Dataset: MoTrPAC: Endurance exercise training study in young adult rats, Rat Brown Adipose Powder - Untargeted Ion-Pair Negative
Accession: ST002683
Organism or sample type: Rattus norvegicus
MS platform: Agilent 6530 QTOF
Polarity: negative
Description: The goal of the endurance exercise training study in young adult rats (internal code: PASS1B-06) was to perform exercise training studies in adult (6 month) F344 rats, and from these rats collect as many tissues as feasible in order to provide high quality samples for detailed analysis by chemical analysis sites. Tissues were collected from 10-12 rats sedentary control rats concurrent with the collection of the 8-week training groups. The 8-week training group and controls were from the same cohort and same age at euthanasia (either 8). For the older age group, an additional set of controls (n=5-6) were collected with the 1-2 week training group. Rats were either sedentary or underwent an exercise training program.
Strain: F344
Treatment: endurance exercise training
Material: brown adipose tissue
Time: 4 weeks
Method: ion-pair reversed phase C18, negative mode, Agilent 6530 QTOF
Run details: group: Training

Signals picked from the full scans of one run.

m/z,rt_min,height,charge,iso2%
294.935,7.03,2.9e3,-,-
472.934,7.03,2.8e3,-,-
460.974,7.03,2.5e3,-,-
134.895,7.03,2.4e3,-,-
400.974,7.05,3.1e3,-,-
482.981,7.05,3.0e3,-,-
218.007,7.05,2.8e3,-,-
394.958,7.05,2.4e3,-,-
478.096,7.05,2.3e3,-,-
229.012,7.07,6.9e3,-,-
301.972,7.07,3.2e3,-,-
318.971,7.07,3.0e3,-,-
362.988,7.07,2.6e3,-,-
432.980,7.08,6.3e3,-,-
282.958,7.08,4.6e3,-,-
242.965,7.08,3.1e3,-,-
236.948,7.08,3.1e3,-,-
520.997,7.08,2.6e3,-,-
313.990,7.08,2.5e3,-,-
422.999,7.10,1.3e4,-,-
340.997,7.10,9.1e3,1,-
236.971,7.10,7.8e3,-,-
498.984,7.10,6.6e3,1,-
316.979,7.10,6.5e3,1,43
374.992,7.10,5.2e3,-,-
514.983,7.10,4.9e3,-,-
416.981,7.10,4.6e3,-,-
356.995,7.10,4.6e3,-,-
392.965,7.10,3.9e3,-,-
580.986,7.10,3.9e3,-,-
143.992,7.10,3.1e3,-,-
334.978,7.10,3.0e3,-,-
364.960,7.10,3.0e3,-,-
540.971,7.10,2.5e3,-,-
458.922,7.10,2.4e3,-,-
61.989,7.12,1.1e4,-,-
398.982,7.12,7.3e3,-,-
505.001,7.12,7.1e3,-,-
463.011,7.12,7.0e3,-,-
305.023,7.12,7.0e3,-,-
276.941,7.12,6.2e3,-,-
387.026,7.12,5.9e3,-,-
358.947,7.12,5.6e3,-,-
480.987,7.12,5.0e3,1,-
119.947,7.12,4.2e3,-,-
346.297,7.12,4.2e3,1,-
311.015,7.12,4.2e3,-,-
243.028,7.12,3.8e3,-,-
400.978,7.12,3.8e3,-,-
516.956,7.12,3.8e3,1,-
522.960,7.12,3.6e3,-,-
474.968,7.12,3.5e3,-,-
438.996,7.12,3.3e3,-,-
434.951,7.12,3.3e3,-,-
469.029,7.12,3.1e3,-,-
347.013,7.12,3.1e3,-,-
587.006,7.12,3.0e3,-,-
539.000,7.12,2.4e3,-,-
376.923,7.12,2.3e3,-,-
223.020,7.12,2.3e3,-,-
440.963,7.13,4.7e3,-,-
219.978,7.13,4.2e3,-,-
176.988,7.13,3.5e3,-,-
598.959,7.13,2.8e3,-,-
714.165,7.13,2.4e3,-,-
720.055,7.15,1.1e4,-,-
1086.136,7.15,6.0e3,1,-
726.041,7.15,4.9e3,-,-
856.097,7.15,4.8e3,-,-
178.018,7.15,4.2e3,-,-
270.932,7.15,4.1e3,-,-
328.938,7.15,2.7e3,-,-
892.120,7.17,1.1e4,1,16
638.024,7.17,8.7e3,-,-
774.095,7.17,8.6e3,-,-
576.030,7.17,8.2e3,-,-
1023.621,7.17,4.5e3,-,-
1016.641,7.17,3.7e3,-,-
963.154,7.17,3.1e3,-,-
906.136,7.17,2.8e3,-,-
491.056,7.17,2.4e3,-,-
1006.652,7.17,2.3e3,-,-
1013.132,7.18,8.0e3,-,-
612.571,7.18,7.4e3,2,-
1013.632,7.18,3.4e3,-,-
408.012,7.20,4.1e3,-,-
99.116,7.20,4.0e3,-,-
60.267,7.22,3.1e3,-,-
681.076,7.22,2.7e3,2,-
60.320,7.22,2.5e3,-,-
60.372,7.22,2.4e3,-,-
698.079,7.25,8.9e3,1,36
1012.630,7.25,8.7e3,-,-
559.028,7.25,4.4e3,-,-
673.094,7.25,4.0e3,2,-
418.969,7.25,3.2e3,-,-
778.042,7.25,2.5e3,-,-
720.055,7.27,1.1e4,1,37
782.060,7.27,9.5e3,1,-
1015.639,7.27,9.2e3,2,-
954.615,7.27,5.5e3,1,-
856.098,7.27,5.0e3,1,-
1064.628,7.27,4.6e3,1,-
726.042,7.27,4.6e3,-,-
603.050,7.27,4.3e3,-,-
578.026,7.27,3.8e3,-,-
820.090,7.27,3.5e3,-,-
962.598,7.27,3.4e3,2,-
1024.119,7.27,3.3e3,-,-
951.606,7.27,2.8e3,2,-
655.994,7.27,2.5e3,-,-
730.087,7.27,2.5e3,-,-
718.021,7.27,2.5e3,-,-
798.027,7.27,2.4e3,-,-
551.045,7.27,2.4e3,-,-
1004.134,7.27,2.4e3,-,-
196.029,7.27,2.4e3,-,-
880.030,7.27,2.3e3,-,-
423.026,7.28,6.2e3,-,-
922.131,7.28,3.1e3,-,-
1108.117,7.30,2.8e3,1,-
1023.103,7.32,3.1e3,-,-
1092.111,7.32,2.7e3,-,-
1105.107,7.32,2.6e3,1,-
1127.090,7.32,2.3e3,-,-
645.096,7.33,1.1e4,1,-
385.040,7.33,5.2e3,-,-
429.007,7.33,4.1e3,-,-
494.059,7.33,3.2e3,-,-
1029.116,7.33,2.7e3,-,-
407.022,7.35,1.1e4,1,-
219.978,7.35,8.1e3,-,-
426.028,7.35,6.9e3,-,-
421.971,7.35,6.7e3,-,-
383.984,7.35,3.4e3,-,-
508.031,7.35,3.2e3,-,-
523.994,7.35,2.6e3,-,-
480.034,7.35,2.5e3,-,-
222.953,7.35,2.5e3,-,-
143.992,7.37,6.7e3,-,-
344.026,7.37,5.6e3,-,-
420.018,7.37,5.1e3,-,-
237.951,7.37,3.6e3,-,-
442.002,7.37,3.3e3,-,-
667.077,7.37,3.2e3,1,-
582.075,7.37,2.8e3,-,-
259.023,7.38,7.3e3,-,-
347.013,7.38,3.8e3,-,-
392.966,7.38,3.8e3,-,-
502.016,7.38,3.4e3,-,-
343.969,7.38,3.2e3,-,-
343.998,7.38,2.6e3,-,-
465.987,7.38,2.6e3,-,-
507.977,7.38,2.6e3,-,-
119.948,7.40,3.9e3,-,-
301.980,7.40,3.5e3,-,-
334.977,7.40,3.4e3,-,-
176.989,7.40,3.4e3,-,-
520.988,7.40,2.3e3,1,-
484.979,7.40,2.2e3,-,-
505.001,7.42,9.8e3,1,-
387.026,7.42,8.1e3,1,-
358.948,7.42,5.0e3,-,-
474.967,7.42,4.4e3,-,-
522.967,7.42,4.2e3,-,-
580.986,7.42,4.0e3,-,-
556.971,7.42,3.1e3,-,-
131.946,7.42,3.0e3,-,-
438.990,7.42,2.9e3,-,-
463.012,7.43,9.5e3,-,-
305.024,7.43,8.8e3,-,-
480.986,7.43,7.8e3,-,-
498.985,7.43,7.3e3,-,-
236.973,7.43,6.9e3,-,-
416.981,7.43,5.9e3,-,-
587.003,7.43,5.4e3,1,-
516.958,7.43,4.9e3,-,-
282.959,7.43,4.5e3,-,-
598.958,7.43,4.1e3,-,-
99.927,7.43,3.6e3,-,-
482.988,7.43,3.3e3,-,-
700.117,7.43,3.1e3,-,-
258.992,7.43,3.0e3,-,-
514.981,7.43,2.6e3,-,-
173.014,7.43,2.6e3,-,-
538.998,7.43,2.5e3,-,-
382.987,7.43,2.3e3,-,-
340.996,7.45,1.1e4,-,-
132.925,7.45,9.5e3,-,-
440.963,7.45,5.4e3,-,-
482.980,7.45,3.7e3,-,-
425.974,7.45,3.6e3,-,-
424.000,7.45,2.9e3,-,-
356.994,7.45,2.7e3,-,-
511.015,7.45,2.5e3,-,-
622.975,7.45,2.5e3,-,-
628.991,7.45,2.4e3,-,-
169.012,7.45,2.3e3,-,-
368.155,7.45,2.3e3,-,-
600.955,7.45,2.3e3,-,-
215.922,7.45,2.3e3,-,-
171.988,7.47,3.3e3,-,-
466.992,7.48,2.7e3,-,-
187.982,7.50,6.9e3,-,-
189.009,7.50,6.4e3,-,-
425.001,7.50,5.0e3,-,-
342.997,7.50,4.5e3,-,-
157.012,7.50,4.2e3,-,-
185.007,7.50,3.8e3,-,-
349.011,7.50,3.5e3,-,-
271.012,7.50,2.9e3,-,-
115.997,7.50,2.9e3,-,-
442.977,7.50,2.8e3,-,-
134.896,7.50,2.6e3,-,-
542.971,7.50,2.5e3,-,-
113.023,7.52,6.2e3,-,-
502.987,7.52,4.2e3,-,-
75.010,7.52,3.7e3,-,-
160.962,7.52,3.6e3,-,-
360.970,7.52,3.2e3,-,-
85.027,7.52,2.7e3,-,-
892.119,7.52,2.7e3,1,-
172.963,7.52,2.4e3,-,-
206.981,7.52,2.4e3,-,-
78.960,7.53,8.1e3,-,-
606.997,7.53,6.3e3,-,-
437.006,7.53,5.2e3,-,-
458.987,7.53,5.1e3,-,-
465.000,7.53,3.6e3,-,-
452.980,7.53,3.1e3,-,-
211.003,7.53,3.0e3,-,-
534.979,7.53,3.0e3,-,-
578.985,7.53,2.8e3,-,-
1024.003,7.53,2.7e3,-,-
625.161,7.53,2.6e3,-,-
376.991,7.53,2.5e3,-,-
328.938,7.55,5.9e3,-,-
580.130,7.55,5.6e3,-,-
439.982,7.55,4.3e3,-,-
332.998,7.55,4.0e3,-,-
430.984,7.55,3.9e3,-,-
87.010,7.55,3.8e3,-,-
431.015,7.55,3.3e3,-,-
711.029,7.55,3.1e3,-,-
342.075,7.55,2.7e3,-,-
556.984,7.55,2.5e3,-,-
384.984,7.55,2.4e3,-,-
313.991,7.57,1.1e4,-,-
393.016,7.57,6.0e3,-,-
320.093,7.57,5.7e3,1,-
348.970,7.57,5.3e3,-,-
339.011,7.57,4.5e3,-,-
236.949,7.57,4.0e3,-,-
326.991,7.57,3.1e3,-,-
368.932,7.57,2.6e3,-,-
490.988,7.58,7.3e3,-,-
415.001,7.58,7.0e3,-,-
408.986,7.58,6.4e3,-,-
572.990,7.60,4.6e3,-,-
254.966,7.60,4.1e3,-,-
654.991,7.60,2.7e3,-,-
499.987,7.60,2.5e3,-,-
382.945,7.60,2.2e3,-,-
236.972,7.62,7.1e3,-,-
473.033,7.62,2.9e3,-,-
218.008,7.63,3.2e3,-,-
286.970,7.63,2.4e3,-,-
199.023,7.63,2.3e3,-,-
368.974,7.63,2.3e3,-,-
374.993,7.65,6.5e3,1,-
372.171,7.65,4.9e3,1,-
176.989,7.65,3.9e3,-,-
538.996,7.65,3.3e3,-,-
215.186,7.65,3.3e3,-,-
299.160,7.65,3.1e3,-,-
527.010,7.65,2.9e3,-,-
677.102,7.65,2.6e3,-,-
201.998,7.65,2.6e3,-,-
463.013,7.67,9.1e3,-,-
143.992,7.67,8.5e3,-,-
456.995,7.67,4.7e3,-,-
416.981,7.67,4.6e3,-,-
580.987,7.67,4.6e3,1,-
392.967,7.67,3.7e3,-,-
556.972,7.67,3.5e3,-,-
511.020,7.67,3.3e3,-,-
318.977,7.67,3.2e3,-,-
343.032,7.67,2.5e3,-,-
261.030,7.67,2.4e3,-,-
119.036,7.67,2.4e3,-,-
356.992,7.67,2.4e3,-,-
472.147,7.67,2.3e3,-,-
115.922,7.68,4.9e3,-,-
347.012,7.68,4.4e3,-,-
516.957,7.68,4.2e3,1,-
390.144,7.68,4.1e3,1,55
119.948,7.68,3.9e3,-,-
545.015,7.68,3.3e3,-,-
319.959,7.68,3.2e3,-,-
334.979,7.68,2.9e3,-,-
215.923,7.68,2.7e3,-,-
237.953,7.68,2.3e3,-,-
401.958,7.68,2.2e3,-,-
480.987,7.70,7.8e3,1,-
296.186,7.70,6.0e3,1,-
587.004,7.70,5.5e3,-,-
522.967,7.70,5.1e3,1,-
440.966,7.70,4.7e3,-,-
454.174,7.70,4.4e3,-,-
282.959,7.70,4.1e3,-,-
507.978,7.70,3.8e3,-,-
434.950,7.70,3.3e3,-,-
382.986,7.70,3.3e3,-,-
425.973,7.70,3.2e3,-,-
540.972,7.70,3.2e3,-,-
258.991,7.70,2.8e3,-,-
546.989,7.70,2.7e3,-,-
188.018,7.70,2.6e3,-,-
185.044,7.70,2.5e3,-,-
446.966,7.70,2.4e3,-,-
400.079,7.70,2.4e3,-,-
476.964,7.70,2.3e3,-,-
491.997,7.70,2.3e3,-,-
505.001,7.72,1.1e4,1,-
340.995,7.72,1.1e4,-,-
398.983,7.72,9.3e3,1,44
387.027,7.72,8.8e3,-,-
498.985,7.72,7.2e3,-,-
378.099,7.72,5.6e3,-,-
100.935,7.72,5.4e3,-,-
469.029,7.72,4.7e3,-,-
223.021,7.72,4.0e3,-,-
343.970,7.72,3.0e3,-,-
378.189,7.72,2.9e3,-,-
562.985,7.72,2.9e3,-,-
598.961,7.72,2.7e3,-,-
604.971,7.72,2.7e3,-,-
103.041,7.72,2.6e3,-,-
436.945,7.72,2.6e3,-,-
571.020,7.72,2.3e3,-,-
651.038,7.72,2.2e3,-,-
316.980,7.73,7.2e3,-,-
407.019,7.73,5.9e3,1,-
409.993,7.73,5.2e3,-,-
489.024,7.73,4.5e3,-,-
511.229,7.73,3.5e3,-,-
611.146,7.73,2.8e3,-,-
518.953,7.73,2.8e3,-,-
464.989,7.73,2.7e3,-,-
483.959,7.73,2.6e3,-,-
390.000,7.73,2.5e3,-,-
565.001,7.73,2.5e3,-,-
438.993,7.75,5.7e3,-,-
383.984,7.75,3.3e3,-,-
520.992,7.75,3.3e3,-,-
445.010,7.75,3.3e3,-,-
465.989,7.75,2.7e3,-,-
133.925,7.75,2.7e3,-,-
319.955,7.75,2.3e3,-,-
341.023,7.77,9.3e3,-,-
219.979,7.77,6.4e3,-,-
363.008,7.77,5.3e3,-,-
210.009,7.77,2.5e3,-,-
344.000,7.78,6.5e3,-,-
356.996,7.78,2.6e3,-,-
276.942,7.80,5.7e3,-,-
429.020,7.80,4.6e3,-,-
451.003,7.80,4.4e3,-,-
512.969,7.80,2.6e3,-,-
253.969,7.82,9.4e3,-,-
250.994,7.82,3.8e3,-,-
268.916,7.82,3.5e3,-,-
445.949,7.82,3.4e3,-,-
301.982,7.82,3.3e3,-,-
285.933,7.82,2.9e3,-,-
279.917,7.82,2.9e3,-,-
361.920,7.82,2.5e3,-,-
181.947,7.82,2.3e3,-,-
168.991,7.83,8.4e3,-,-
338.990,7.83,6.7e3,-,-
360.973,7.83,6.4e3,-,-
200.955,7.83,4.4e3,-,-
222.953,7.83,2.9e3,-,-
326.982,7.83,2.4e3,-,-
82.955,7.85,6.6e3,-,-
84.952,7.85,2.3e3,-,-
536.990,7.87,2.3e3,-,-
428.973,7.87,2.2e3,-,-
839.042,7.88,1.1e4,1,14
583.058,7.88,8.8e3,1,-
78.960,7.88,8.4e3,-,-
511.037,7.88,6.4e3,-,-
503.000,7.88,6.4e3,1,-
861.026,7.88,5.7e3,1,20
1163.081,7.88,5.6e3,1,-
599.986,7.88,4.3e3,-,-
706.992,7.88,2.6e3,-,-
605.041,7.88,2.3e3,-,-
427.014,7.90,1.2e4,1,-
423.970,7.90,9.8e3,-,-
